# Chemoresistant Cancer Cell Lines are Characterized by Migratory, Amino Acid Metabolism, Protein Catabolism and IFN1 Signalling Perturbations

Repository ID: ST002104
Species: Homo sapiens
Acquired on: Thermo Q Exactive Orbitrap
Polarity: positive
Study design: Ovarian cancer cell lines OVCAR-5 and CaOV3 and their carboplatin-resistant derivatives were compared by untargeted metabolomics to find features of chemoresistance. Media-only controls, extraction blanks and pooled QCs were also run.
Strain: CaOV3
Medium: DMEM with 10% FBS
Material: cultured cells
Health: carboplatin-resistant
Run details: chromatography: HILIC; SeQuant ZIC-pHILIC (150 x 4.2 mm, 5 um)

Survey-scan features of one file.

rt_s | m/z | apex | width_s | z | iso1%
63 | 105.954 | 8.3e6 | 159 | - | -
182 | 492.324 | 1.3e7 | 7 | 1 | 32
185 | 934.640 | 6.0e6 | 8 | 1 | 67
185 | 708.511 | 5.8e6 | 8 | 1 | 52
185 | 1194.820 | 1.8e7 | 9 | 1 | 80
186 | 490.345 | 8.1e6 | 12 | - | -
187 | 680.479 | 2.0e8 | 11 | 1 | 48
187 | 663.454 | 4.9e7 | 11 | 1 | 47
187 | 473.318 | 6.2e6 | 12 | 1 | 40
187 | 1070.757 | 5.8e6 | 8 | 1 | 73
188 | 709.377 | 1.4e7 | 14 | - | -
189 | 750.406 | 9.9e7 | 15 | 1 | 51
190 | 391.284 | 1.4e8 | 13 | 1 | 28
190 | 386.327 | 1.0e7 | 16 | - | -
190 | 711.377 | 7.0e6 | 14 | - | -
191 | 742.637 | 9.8e7 | 17 | 1 | 46
191 | 741.640 | 2.3e7 | 15 | - | -
191 | 149.023 | 1.6e7 | 25 | 1 | 9
191 | 586.541 | 1.4e7 | 20 | 1 | 41
191 | 647.459 | 8.7e6 | 14 | 1 | 62
191 | 710.381 | 6.4e6 | 13 | - | -
191 | 1080.901 | 6.2e6 | 17 | 1 | 49
192 | 403.232 | 8.0e6 | 13 | - | -
195 | 759.572 | 1.9e7 | 26 | - | -
195 | 784.584 | 1.5e7 | 24 | 1 | 49
195 | 808.584 | 7.2e6 | 24 | 1 | 53
195 | 810.599 | 6.1e6 | 30 | 1 | 44
196 | 338.342 | 1.1e8 | 25 | 1 | 25
196 | 376.342 | 5.5e7 | 22 | 1 | 21
196 | 732.553 | 4.3e7 | 28 | 1 | 43
196 | 359.316 | 2.3e7 | 14 | 1 | 24
196 | 730.538 | 2.2e7 | 23 | 1 | 50
196 | 348.311 | 2.0e7 | 21 | - | -
196 | 355.368 | 7.9e6 | 19 | - | -
196 | 782.568 | 7.4e6 | 19 | 1 | 54
196 | 381.297 | 6.8e6 | 37 | 1 | 25
196 | 341.304 | 6.4e6 | 18 | 1 | 17
197 | 704.522 | 1.5e7 | 21 | 1 | 46
197 | 614.572 | 7.9e6 | 39 | - | -
197 | 336.326 | 5.7e6 | 23 | 1 | 36
198 | 758.568 | 4.6e7 | 26 | - | -
198 | 713.608 | 4.0e7 | 51 | - | -
198 | 760.583 | 3.8e7 | 33 | 1 | 42
198 | 756.553 | 1.0e7 | 23 | 1 | 58
198 | 422.348 | 5.9e6 | 20 | 1 | 26
198 | 450.380 | 5.7e6 | 21 | 1 | 28
199 | 714.605 | 1.7e8 | 51 | 1 | 44
199 | 786.600 | 2.5e7 | 35 | 1 | 49
199 | 706.537 | 8.8e6 | 24 | 1 | 32
200 | 393.286 | 1.3e8 | 31 | - | -
201 | 701.557 | 7.4e6 | 23 | - | -
204 | 686.574 | 1.4e8 | 44 | - | -
204 | 394.289 | 2.9e7 | 32 | - | -
204 | 376.259 | 2.3e7 | 29 | 1 | 27
204 | 279.159 | 1.9e7 | 14 | 1 | 17
204 | 390.321 | 1.1e7 | 24 | 1 | 23
206 | 369.300 | 1.9e7 | 17 | 1 | 29
207 | 387.310 | 2.7e8 | 14 | 1 | 24
207 | 687.577 | 5.8e7 | 45 | 1 | 24
207 | 685.577 | 3.3e7 | 44 | - | -
207 | 404.337 | 2.8e7 | 14 | 1 | 29
207 | 703.574 | 1.3e7 | 30 | - | -
207 | 409.293 | 5.8e6 | 15 | 1 | 26
207 | 768.534 | 5.7e6 | 21 | - | -
211 | 658.543 | 1.3e7 | 31 | 1 | 43
211 | 331.284 | 1.2e7 | 32 | - | -
211 | 455.393 | 8.2e6 | 34 | - | -
212 | 290.142 | 1.8e7 | 12 | 1 | 15
213 | 1052.870 | 7.9e6 | 53 | - | -
218 | 367.132 | 1.8e8 | 12 | 1 | 20
218 | 452.374 | 1.2e7 | 37 | - | -
219 | 454.389 | 2.6e7 | 38 | - | -
221 | 426.358 | 2.3e8 | 33 | 1 | 28
221 | 428.372 | 2.1e7 | 33 | - | -
222 | 522.356 | 9.6e6 | 30 | 1 | 34
224 | 424.342 | 1.7e7 | 31 | - | -
228 | 400.342 | 1.2e8 | 34 | 1 | 25
228 | 207.159 | 9.4e7 | 10 | 1 | 12
228 | 224.186 | 6.9e7 | 11 | 1 | 11
228 | 562.449 | 6.7e6 | 9 | 1 | 36
229 | 398.326 | 3.7e7 | 34 | - | -
232 | 160.043 | 6.9e7 | 13 | 1 | 7
233 | 335.106 | 2.4e8 | 13 | 1 | 17
233 | 352.132 | 9.7e7 | 13 | 1 | 19
233 | 176.071 | 2.6e7 | 12 | 1 | 13
233 | 357.088 | 1.1e7 | 14 | 1 | 26
234 | 496.340 | 1.1e7 | 26 | - | -
235 | 372.311 | 5.0e7 | 35 | 1 | 25
235 | 399.330 | 9.5e6 | 34 | - | -
236 | 340.259 | 1.6e7 | 25 | 2 | 47
237 | 172.097 | 1.0e7 | 10 | 1 | 13
244 | 558.454 | 1.9e8 | 29 | - | -
244 | 560.460 | 1.4e7 | 29 | - | -
245 | 370.295 | 5.8e6 | 32 | - | -
246 | 244.191 | 6.5e6 | 17 | 1 | 20
247 | 309.127 | 3.1e7 | 25 | 1 | 20
250 | 448.344 | 7.7e6 | 21 | 1 | 28
251 | 220.191 | 1.1e7 | 23 | - | -
252 | 167.143 | 6.7e6 | 26 | - | -
254 | 185.154 | 1.1e7 | 27 | - | -
254 | 203.164 | 6.6e6 | 24 | - | -
255 | 413.307 | 9.6e6 | 19 | - | -
255 | 344.279 | 6.5e6 | 27 | - | -
257 | 430.334 | 1.3e7 | 18 | - | -
259 | 557.457 | 4.5e7 | 29 | - | -
260 | 585.489 | 3.7e7 | 30 | - | -
260 | 586.486 | 1.5e8 | 30 | 1 | 35
260 | 559.457 | 6.5e7 | 29 | - | -
269 | 340.259 | 1.7e7 | 7 | 2 | 36
270 | 244.201 | 2.6e7 | 4 | - | -
270 | 180.102 | 2.5e7 | 5 | 1 | 11
270 | 274.108 | 1.1e7 | 4 | 1 | 19
270 | 234.206 | 9.0e6 | 5 | 1 | 13
270 | 281.095 | 8.7e6 | 5 | 1 | 16
270 | 374.171 | 6.2e6 | 5 | 1 | 23
271 | 204.123 | 4.2e7 | 4 | 1 | 8
271 | 240.123 | 2.7e7 | 4 | 1 | 14
271 | 599.402 | 2.5e7 | 4 | 1 | 33
271 | 238.107 | 2.0e7 | 4 | - | -
271 | 515.170 | 1.4e7 | 4 | 1 | 33
271 | 528.180 | 1.4e7 | 4 | 1 | 36
271 | 226.107 | 1.3e7 | 4 | - | -
271 | 252.144 | 1.0e7 | 3 | - | -
271 | 236.186 | 1.0e7 | 3 | - | -
271 | 243.134 | 9.4e6 | 4 | - | -
271 | 545.207 | 8.7e6 | 4 | 1 | 32
271 | 304.158 | 7.6e6 | 4 | - | -
271 | 217.107 | 7.6e6 | 4 | - | -
271 | 235.118 | 7.0e6 | 3 | - | -
271 | 201.112 | 6.8e6 | 4 | - | -
271 | 202.086 | 6.8e6 | 4 | - | -
271 | 219.159 | 6.5e6 | 3 | - | -
271 | 219.123 | 5.9e6 | 4 | - | -
271 | 277.118 | 5.9e6 | 3 | - | -
271 | 158.118 | 5.6e6 | 4 | - | -
272 | 456.126 | 2.0e8 | 7 | 1 | 22
272 | 227.175 | 1.2e8 | 7 | 1 | 13
272 | 194.081 | 4.5e7 | 5 | 1 | 12
272 | 425.138 | 3.5e7 | 4 | 1 | 23
272 | 195.123 | 9.6e6 | 5 | - | -
274 | 376.342 | 9.2e6 | 21 | 1 | 26
274 | 348.311 | 5.7e6 | 17 | 1 | 19
280 | 481.212 | 7.2e6 | 14 | 1 | 25
284 | 373.233 | 1.0e8 | 24 | 1 | 20
285 | 192.069 | 9.5e6 | 14 | 1 | 8
287 | 212.095 | 7.6e7 | 74 | - | -
287 | 171.113 | 7.2e6 | 75 | 1 | 12
287 | 349.264 | 5.7e6 | 27 | - | -
302 | 213.099 | 5.9e6 | 78 | 1 | 13
320 | 114.092 | 5.7e7 | 96 | - | -
320 | 220.191 | 6.7e6 | 79 | - | -
321 | 146.980 | 1.6e8 | 137 | - | -
321 | 103.955 | 1.7e7 | 138 | 1 | 3
328 | 160.076 | 2.0e7 | 90 | 1 | 13
339 | 353.116 | 1.2e7 | 46 | - | -
341 | 233.915 | 1.0e8 | 137 | - | -
341 | 246.170 | 3.5e7 | 70 | - | -
341 | 194.886 | 5.9e6 | 130 | - | -
342 | 235.913 | 9.1e7 | 136 | 1 | 6
342 | 147.984 | 7.8e6 | 126 | - | -
342 | 192.888 | 6.1e6 | 136 | - | -
346 | 144.982 | 3.5e8 | 136 | 1 | 4
347 | 326.844 | 2.8e7 | 136 | 1 | 8
357 | 309.127 | 5.7e6 | 94 | - | -
360 | 322.847 | 4.6e7 | 138 | 1 | 7
362 | 324.846 | 6.0e7 | 136 | 1 | 8
368 | 411.780 | 1.6e7 | 118 | - | -
389 | 415.777 | 1.9e7 | 118 | - | -
408 | 502.711 | 1.2e7 | 88 | - | -
409 | 413.778 | 2.8e7 | 118 | - | -
409 | 417.775 | 5.7e6 | 118 | - | -
414 | 504.710 | 1.1e7 | 90 | - | -
419 | 340.259 | 2.3e8 | 22 | 2 | 41
419 | 453.845 | 1.2e7 | 14 | - | -
419 | 701.493 | 6.5e6 | 10 | 1 | 37
420 | 453.344 | 3.2e8 | 15 | 1 | 25
420 | 679.511 | 1.6e8 | 16 | 1 | 42
420 | 470.370 | 9.2e7 | 16 | 1 | 29
420 | 696.538 | 3.3e7 | 14 | 1 | 44
421 | 218.212 | 1.3e7 | 22 | 1 | 15
421 | 244.201 | 8.2e6 | 6 | - | -
422 | 227.175 | 4.7e8 | 6 | 1 | 13
422 | 281.096 | 7.6e6 | 5 | - | -
423 | 352.132 | 3.3e7 | 5 | 1 | 14
423 | 204.123 | 1.6e7 | 4 | 1 | 9
423 | 238.107 | 1.3e7 | 4 | - | -
423 | 240.123 | 1.0e7 | 5 | 1 | 15
423 | 267.145 | 9.6e6 | 6 | 1 | 14
423 | 151.097 | 8.6e6 | 5 | - | -
425 | 194.081 | 1.0e8 | 5 | 1 | 11
425 | 206.139 | 3.5e7 | 4 | 1 | 8
425 | 211.108 | 6.7e6 | 4 | - | -
426 | 298.097 | 5.2e7 | 5 | 1 | 14
426 | 192.069 | 3.5e7 | 4 | - | -
426 | 515.170 | 3.4e7 | 4 | 1 | 29
426 | 180.066 | 3.1e7 | 5 | - | -
426 | 134.081 | 2.4e7 | 5 | - | -
426 | 316.129 | 1.6e7 | 4 | 1 | 18
426 | 181.109 | 1.5e7 | 4 | - | -
426 | 260.186 | 1.4e7 | 4 | - | -
426 | 174.055 | 1.4e7 | 4 | - | -
426 | 528.180 | 1.1e7 | 5 | 1 | 31
426 | 226.108 | 1.1e7 | 4 | - | -
426 | 146.060 | 1.1e7 | 4 | - | -
426 | 277.118 | 7.9e6 | 5 | 1 | 13
426 | 279.091 | 7.5e6 | 5 | - | -
426 | 190.108 | 7.1e6 | 5 | - | -
426 | 235.118 | 5.7e6 | 4 | - | -
427 | 123.055 | 1.3e9 | 5 | 1 | 7
427 | 167.093 | 3.2e8 | 5 | 1 | 8
427 | 425.138 | 5.2e7 | 5 | 1 | 23
427 | 477.112 | 9.4e6 | 5 | - | -
427 | 144.066 | 9.4e6 | 11 | - | -
427 | 124.053 | 7.9e6 | 5 | - | -
428 | 246.170 | 4.0e8 | 12 | 1 | 14
428 | 263.096 | 5.3e7 | 11 | 1 | 13
429 | 355.063 | 3.9e8 | 10 | 1 | 21
429 | 162.059 | 1.9e7 | 10 | 1 | 9
431 | 148.043 | 3.6e7 | 8 | 1 | 8
432 | 152.050 | 1.3e7 | 9 | - | -
438 | 224.022 | 6.1e6 | 10 | - | -
439 | 127.039 | 6.0e7 | 11 | 1 | 7
440 | 126.066 | 1.8e7 | 14 | 1 | 8
441 | 456.126 | 4.0e8 | 12 | 1 | 24
442 | 160.043 | 6.8e6 | 13 | - | -
442 | 517.040 | 5.8e6 | 11 | - | -
447 | 213.099 | 6.7e6 | 32 | - | -
453 | 502.711 | 5.9e6 | 22 | - | -
454 | 415.777 | 1.1e7 | 78 | 1 | 12
454 | 289.092 | 6.7e6 | 16 | - | -
460 | 196.078 | 1.3e7 | 24 | 1 | 13
461 | 271.075 | 1.2e7 | 16 | - | -
464 | 170.052 | 6.2e6 | 5 | - | -
465 | 346.144 | 1.3e7 | 13 | - | -
465 | 274.055 | 1.3e7 | 15 | - | -
465 | 361.962 | 1.1e7 | 13 | - | -
465 | 137.046 | 6.8e6 | 14 | - | -
466 | 170.081 | 1.8e9 | 13 | 1 | 9
466 | 347.141 | 4.8e7 | 12 | 1 | 19
466 | 134.060 | 1.9e7 | 15 | 1 | 10
466 | 615.403 | 9.2e6 | 30 | 1 | 47
466 | 273.030 | 7.7e6 | 15 | - | -
467 | 363.960 | 9.3e6 | 12 | - | -
467 | 152.071 | 9.5e7 | 13 | 1 | 8
467 | 170.062 | 7.4e6 | 6 | - | -
467 | 397.178 | 6.6e6 | 21 | - | -
468 | 170.096 | 1.4e7 | 13 | - | -
470 | 232.130 | 1.9e7 | 15 | - | -
470 | 85.029 | 1.2e7 | 15 | - | -
473 | 85.029 | 1.3e7 | 7 | - | -
474 | 232.154 | 2.4e9 | 20 | 1 | 12
476 | 232.186 | 9.5e6 | 16 | - | -
477 | 168.066 | 3.3e7 | 20 | 1 | 10
477 | 232.115 | 7.4e6 | 8 | - | -
479 | 150.055 | 9.9e6 | 23 | - | -
479 | 481.212 | 9.9e6 | 16 | 1 | 27
486 | 235.913 | 8.5e7 | 132 | - | -
486 | 324.846 | 4.3e7 | 127 | - | -
486 | 340.761 | 3.8e7 | 101 | - | -
486 | 413.778 | 1.6e7 | 81 | - | -
487 | 335.106 | 1.5e7 | 12 | 1 | 18
490 | 411.780 | 8.8e6 | 77 | - | -
497 | 340.259 | 9.5e7 | 101 | - | -
497 | 233.915 | 9.4e7 | 132 | 1 | 6
497 | 322.847 | 3.2e7 | 128 | - | -
499 | 145.985 | 1.5e7 | 162 | - | -
499 | 220.083 | 8.2e6 | 13 | 1 | 11
500 | 147.984 | 7.5e6 | 147 | - | -
502 | 234.077 | 8.3e6 | 15 | 1 | 8
506 | 326.844 | 2.1e7 | 127 | - | -
508 | 237.911 | 1.9e7 | 133 | - | -
508 | 105.954 | 8.2e6 | 161 | - | -
508 | 192.888 | 5.9e6 | 130 | - | -
509 | 341.262 | 1.0e7 | 97 | - | -
512 | 305.124 | 3.4e7 | 20 | 1 | 16
513 | 222.115 | 7.0e7 | 16 | 1 | 11
514 | 148.043 | 8.3e6 | 18 | 1 | 8
515 | 242.100 | 3.9e7 | 41 | 1 | 11
515 | 462.214 | 6.4e6 | 11 | - | -
516 | 441.227 | 6.9e6 | 12 | 1 | 23
517 | 220.118 | 8.0e8 | 17 | 1 | 10
517 | 461.211 | 2.7e7 | 11 | - | -
517 | 202.108 | 1.0e7 | 16 | 1 | 14
518 | 214.082 | 6.3e6 | 13 | - | -
520 | 134.027 | 4.8e7 | 16 | - | -
521 | 246.114 | 1.1e7 | 17 | 1 | 12
521 | 134.118 | 7.7e6 | 23 | - | -
521 | 220.140 | 5.7e6 | 15 | - | -
522 | 594.209 | 9.0e6 | 11 | 1 | 32
522 | 258.108 | 8.2e6 | 13 | - | -
523 | 572.227 | 8.9e6 | 10 | 1 | 35
525 | 310.129 | 1.0e7 | 19 | - | -
527 | 353.116 | 4.6e8 | 15 | 1 | 18
527 | 198.088 | 1.5e8 | 16 | 1 | 8
527 | 705.225 | 3.7e7 | 11 | 1 | 37
527 | 309.127 | 2.2e7 | 15 | - | -
527 | 727.208 | 1.4e7 | 14 | 1 | 41
527 | 160.042 | 6.3e6 | 14 | - | -
528 | 335.106 | 6.6e6 | 18 | 1 | 20
531 | 375.098 | 1.8e7 | 21 | 1 | 21
533 | 213.099 | 1.1e7 | 73 | - | -
533 | 214.091 | 6.0e6 | 71 | - | -
535 | 212.095 | 1.5e8 | 72 | - | -
535 | 290.123 | 2.1e7 | 15 | 1 | 13
536 | 218.139 | 9.4e7 | 14 | 1 | 13
539 | 205.082 | 2.0e7 | 15 | 1 | 8
539 | 136.062 | 6.1e6 | 13 | - | -
540 | 255.098 | 9.0e6 | 22 | 1 | 14
540 | 298.115 | 6.0e6 | 15 | - | -
544 | 328.139 | 7.7e7 | 34 | 1 | 18
545 | 144.982 | 3.2e8 | 162 | - | -
545 | 146.980 | 1.5e8 | 161 | - | -
545 | 146.081 | 2.4e7 | 20 | 1 | 7
545 | 350.121 | 2.3e7 | 15 | 1 | 18
545 | 132.066 | 1.9e7 | 23 | - | -
545 | 103.956 | 1.7e7 | 161 | - | -
548 | 241.155 | 6.5e6 | 18 | 1 | 17
549 | 330.118 | 6.9e6 | 14 | 1 | 14
550 | 234.077 | 9.4e6 | 20 | 1 | 10
555 | 166.073 | 1.6e7 | 12 | - | -
555 | 171.077 | 1.4e7 | 15 | 1 | 7
555 | 130.159 | 1.1e7 | 33 | - | -
555 | 229.155 | 7.0e6 | 15 | - | -
555 | 114.050 | 6.1e6 | 3 | - | -
555 | 114.056 | 6.0e6 | 5 | - | -
556 | 396.878 | 5.8e6 | 14 | - | -
557 | 115.064 | 1.8e7 | 15 | 1 | 5
557 | 114.073 | 1.3e7 | 14 | - | -
557 | 114.051 | 5.7e6 | 6 | - | -
559 | 114.066 | 1.7e9 | 14 | 1 | 5
559 | 227.125 | 2.2e8 | 9 | 1 | 8
559 | 217.015 | 2.1e7 | 15 | 1 | 7
559 | 305.947 | 9.8e6 | 14 | 1 | 8
560 | 289.047 | 6.5e7 | 11 | 1 | 9
560 | 325.154 | 8.2e6 | 16 | - | -
560 | 486.293 | 6.5e6 | 9 | 1 | 23
561 | 114.080 | 1.1e7 | 9 | - | -
561 | 114.055 | 1.1e7 | 8 | - | -
561 | 136.048 | 8.9e6 | 15 | - | -
562 | 141.066 | 8.1e6 | 44 | - | -
562 | 407.214 | 6.5e6 | 14 | 1 | 22
564 | 114.059 | 8.4e6 | 14 | - | -
565 | 171.113 | 7.0e6 | 109 | - | -
568 | 373.233 | 4.0e7 | 22 | 1 | 21
568 | 178.086 | 1.3e7 | 15 | 1 | 11
569 | 213.099 | 1.1e7 | 50 | 1 | 11
572 | 212.095 | 1.5e8 | 49 | - | -
573 | 294.155 | 1.5e8 | 24 | 1 | 13
573 | 377.174 | 7.4e6 | 26 | 1 | 24
574 | 276.144 | 1.8e7 | 27 | 1 | 14
576 | 316.137 | 2.5e7 | 24 | - | -
580 | 118.065 | 1.6e7 | 19 | - | -
580 | 167.084 | 1.2e7 | 17 | - | -
581 | 166.086 | 3.2e9 | 18 | 1 | 10
581 | 120.081 | 7.3e8 | 18 | 1 | 9
581 | 557.158 | 1.6e7 | 10 | 1 | 37
581 | 131.049 | 1.6e7 | 17 | - | -
581 | 392.079 | 1.4e7 | 12 | 1 | 29
581 | 107.049 | 6.5e6 | 18 | - | -
581 | 207.113 | 6.5e6 | 20 | - | -
582 | 331.165 | 3.4e7 | 14 | 1 | 26
582 | 188.068 | 2.5e7 | 16 | 1 | 13
582 | 176.114 | 2.4e7 | 17 | - | -
582 | 149.060 | 1.7e7 | 16 | 1 | 11
583 | 166.072 | 2.4e7 | 16 | - | -
583 | 103.054 | 1.9e7 | 18 | 1 | 12
583 | 166.098 | 1.4e7 | 14 | - | -
583 | 166.142 | 9.3e6 | 14 | - | -
584 | 210.050 | 1.2e7 | 20 | - | -
584 | 166.067 | 1.0e7 | 19 | - | -
585 | 166.111 | 1.2e7 | 17 | - | -
585 | 166.059 | 8.0e6 | 10 | - | -
592 | 86.097 | 9.7e6 | 7 | - | -
593 | 214.091 | 6.5e6 | 44 | - | -
596 | 86.096 | 1.6e7 | 5 | - | -
601 | 148.097 | 1.4e7 | 13 | 1 | 8
603 | 130.050 | 1.6e8 | 20 | - | -
604 | 259.092 | 2.2e7 | 16 | 1 | 11
604 | 286.090 | 5.8e6 | 13 | 1 | 13
607 | 131.053 | 1.1e7 | 18 | - | -
610 | 312.111 | 9.1e6 | 24 | - | -
613 | 132.088 | 9.2e6 | 6 | - | -
613 | 204.123 | 2.2e8 | 20 | 1 | 10
613 | 132.083 | 9.7e6 | 6 | - | -
613 | 221.092 | 7.2e6 | 17 | - | -
614 | 132.118 | 1.3e7 | 12 | - | -
615 | 132.122 | 1.2e7 | 6 | - | -
615 | 132.063 | 8.3e6 | 13 | - | -
616 | 324.110 | 1.0e7 | 11 | 1 | 21
617 | 132.102 | 2.7e9 | 19 | 1 | 7
617 | 133.099 | 9.3e6 | 18 | - | -
617 | 154.084 | 8.4e6 | 9 | - | -
618 | 86.097 | 1.2e8 | 19 | 1 | 7
618 | 139.119 | 3.0e7 | 19 | - | -
618 | 219.098 | 1.5e7 | 14 | 1 | 12
618 | 455.205 | 5.9e6 | 9 | 1 | 37
619 | 176.066 | 1.4e7 | 13 | - | -
621 | 173.129 | 8.2e6 | 20 | - | -
622 | 132.061 | 6.9e6 | 8 | - | -
624 | 209.092 | 1.7e7 | 14 | 1 | 12
